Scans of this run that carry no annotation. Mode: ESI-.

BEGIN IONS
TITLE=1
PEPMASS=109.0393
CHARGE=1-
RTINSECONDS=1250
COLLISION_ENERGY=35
54.9764 836
84.6543 896
95.1328 999
END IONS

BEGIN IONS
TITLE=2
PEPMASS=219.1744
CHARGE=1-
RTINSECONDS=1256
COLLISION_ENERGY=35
219.0887 11
219.1401 13
219.1746 999
219.2197 10
219.2498 5
219.2719 7
END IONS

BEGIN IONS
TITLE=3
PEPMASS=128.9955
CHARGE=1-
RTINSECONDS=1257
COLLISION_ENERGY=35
58.9924 837
68.9943 639
85.0281 55
128.9954 999
END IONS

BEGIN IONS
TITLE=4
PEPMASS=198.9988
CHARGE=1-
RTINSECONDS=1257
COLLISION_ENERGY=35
58.9925 195
68.9943 283
78.9576 50
128.9954 999
146.9863 172
154.9586 116
END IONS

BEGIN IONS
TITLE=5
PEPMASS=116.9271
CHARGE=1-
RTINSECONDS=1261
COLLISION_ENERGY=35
60.9917 716
72.9683 285
73.0281 248
74.9924 59
99.9242 130
116.9271 999
END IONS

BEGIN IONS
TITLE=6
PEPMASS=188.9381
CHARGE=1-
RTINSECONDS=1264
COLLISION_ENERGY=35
56.9944 687
59.9838 110
114.9636 180
148.9603 133
152.9384 29
162.9589 65
188.9381 999
END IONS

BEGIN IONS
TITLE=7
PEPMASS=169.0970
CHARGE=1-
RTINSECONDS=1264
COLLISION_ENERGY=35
57.9549 52
71.0125 76
76.8994 51
94.9920 92
125.0959 130
169.0968 999
END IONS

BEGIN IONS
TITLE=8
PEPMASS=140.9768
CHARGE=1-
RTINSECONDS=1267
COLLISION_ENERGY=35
74.9923 999
75.9931 60
END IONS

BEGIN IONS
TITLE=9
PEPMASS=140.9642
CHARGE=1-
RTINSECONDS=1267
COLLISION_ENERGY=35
74.9923 999
75.9932 63
END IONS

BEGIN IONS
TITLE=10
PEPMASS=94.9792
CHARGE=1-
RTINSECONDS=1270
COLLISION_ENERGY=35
76.9685 999
94.9792 662
END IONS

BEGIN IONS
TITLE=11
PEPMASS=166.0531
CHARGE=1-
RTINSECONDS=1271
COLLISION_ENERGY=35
60.9918 20
68.9943 97
79.9558 347
80.9637 32
122.9660 62
140.9764 28
166.0529 999
END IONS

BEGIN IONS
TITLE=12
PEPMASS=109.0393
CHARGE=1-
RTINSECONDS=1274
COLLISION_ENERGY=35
58.8941 761
68.0123 862
68.4342 999
69.0807 705
70.6564 974
78.6986 842
END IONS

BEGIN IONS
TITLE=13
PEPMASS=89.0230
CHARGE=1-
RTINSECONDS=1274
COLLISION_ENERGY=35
60.9915 22
75.0298 24
87.0075 44
89.0230 999
END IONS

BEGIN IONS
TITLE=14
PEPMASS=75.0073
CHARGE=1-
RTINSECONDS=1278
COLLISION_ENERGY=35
61.1336 20
72.0347 26
72.9915 48
75.0073 999
END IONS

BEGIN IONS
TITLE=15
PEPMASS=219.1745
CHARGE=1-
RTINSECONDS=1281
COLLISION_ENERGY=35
219.0885 12
219.1392 7
219.1745 999
219.2198 6
219.2711 7
END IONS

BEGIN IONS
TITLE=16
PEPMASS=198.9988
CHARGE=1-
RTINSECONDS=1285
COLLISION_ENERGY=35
58.9925 191
68.9943 247
78.9576 54
128.9954 999
146.9861 151
154.9586 108
END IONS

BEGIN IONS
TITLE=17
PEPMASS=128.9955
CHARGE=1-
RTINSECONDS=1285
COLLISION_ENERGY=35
58.9925 894
68.9944 740
85.0281 100
96.0751 38
121.1268 37
128.9954 999
END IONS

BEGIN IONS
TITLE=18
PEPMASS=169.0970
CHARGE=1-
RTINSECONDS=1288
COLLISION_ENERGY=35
71.0123 59
94.0918 57
94.9918 123
125.0961 104
150.9368 79
169.0969 999
END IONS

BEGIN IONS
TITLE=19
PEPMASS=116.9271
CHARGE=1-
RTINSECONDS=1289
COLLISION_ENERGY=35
59.0124 29
60.9917 678
72.9683 247
73.0280 198
74.9922 36
99.9244 175
116.9271 999
END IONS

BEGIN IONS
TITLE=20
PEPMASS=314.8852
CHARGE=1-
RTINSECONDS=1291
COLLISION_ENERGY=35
76.9584 48
78.9578 62
86.0582 56
118.0838 51
227.1382 56
243.0220 65
274.8935 134
278.8713 72
292.2249 53
296.8739 999
296.9029 74
301.8776 53
314.8852 597
END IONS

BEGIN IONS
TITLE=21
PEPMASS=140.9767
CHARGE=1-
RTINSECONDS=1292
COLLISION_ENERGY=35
56.9943 43
74.9923 999
75.9931 46
END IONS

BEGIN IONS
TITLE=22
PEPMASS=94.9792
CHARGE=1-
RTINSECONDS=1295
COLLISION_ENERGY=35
76.9685 999
94.9792 660
END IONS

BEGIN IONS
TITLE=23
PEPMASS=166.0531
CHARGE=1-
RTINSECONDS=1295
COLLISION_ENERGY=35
60.9917 20
68.9943 100
79.9559 354
80.9637 29
122.9661 62
140.9765 32
166.0530 999
END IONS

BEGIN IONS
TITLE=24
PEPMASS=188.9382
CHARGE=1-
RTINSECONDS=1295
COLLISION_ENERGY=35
52.9380 28
56.9944 633
59.9838 105
99.0408 51
101.1087 28
114.9636 140
148.9605 141
180.1384 30
188.9382 999
END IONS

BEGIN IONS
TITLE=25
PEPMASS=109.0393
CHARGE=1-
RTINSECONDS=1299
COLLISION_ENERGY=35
53.6154 905
76.8340 999
78.5391 834
90.1624 859
95.2751 856
106.5654 951
END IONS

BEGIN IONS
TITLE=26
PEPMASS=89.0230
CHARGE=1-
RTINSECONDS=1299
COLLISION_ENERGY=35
71.0126 30
87.0074 24
89.0229 999
END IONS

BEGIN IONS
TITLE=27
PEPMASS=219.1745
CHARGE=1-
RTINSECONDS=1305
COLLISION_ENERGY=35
219.0952 9
219.1387 12
219.1746 999
219.2203 6
219.2657 11
END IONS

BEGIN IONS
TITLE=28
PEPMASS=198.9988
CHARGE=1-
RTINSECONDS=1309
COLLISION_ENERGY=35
58.9924 230
68.9943 242
78.9580 54
128.9954 999
146.9859 169
154.9588 121
END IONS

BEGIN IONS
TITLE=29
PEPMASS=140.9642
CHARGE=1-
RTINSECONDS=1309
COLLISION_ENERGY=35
56.9944 77
74.9923 999
75.9930 67
END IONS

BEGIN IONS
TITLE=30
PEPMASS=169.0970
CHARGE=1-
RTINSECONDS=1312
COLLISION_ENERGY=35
71.0126 90
82.0284 55
94.0311 68
94.9919 95
150.9375 87
169.0967 999
END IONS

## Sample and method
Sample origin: Mus musculus
Mass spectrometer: Thermo Q Exactive Orbitrap
Preparation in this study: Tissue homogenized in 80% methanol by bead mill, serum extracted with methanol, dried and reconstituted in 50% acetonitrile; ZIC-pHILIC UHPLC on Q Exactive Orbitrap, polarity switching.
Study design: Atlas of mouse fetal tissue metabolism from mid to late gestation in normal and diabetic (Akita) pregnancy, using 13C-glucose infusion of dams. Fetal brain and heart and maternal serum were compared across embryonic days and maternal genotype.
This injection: material: fetal brain; treatment: 13C-glucose infusion of dam for 3 hours; time: embryonic day 15; genotype: wild type dam; health: normal pregnancy (euglycemic)
Project: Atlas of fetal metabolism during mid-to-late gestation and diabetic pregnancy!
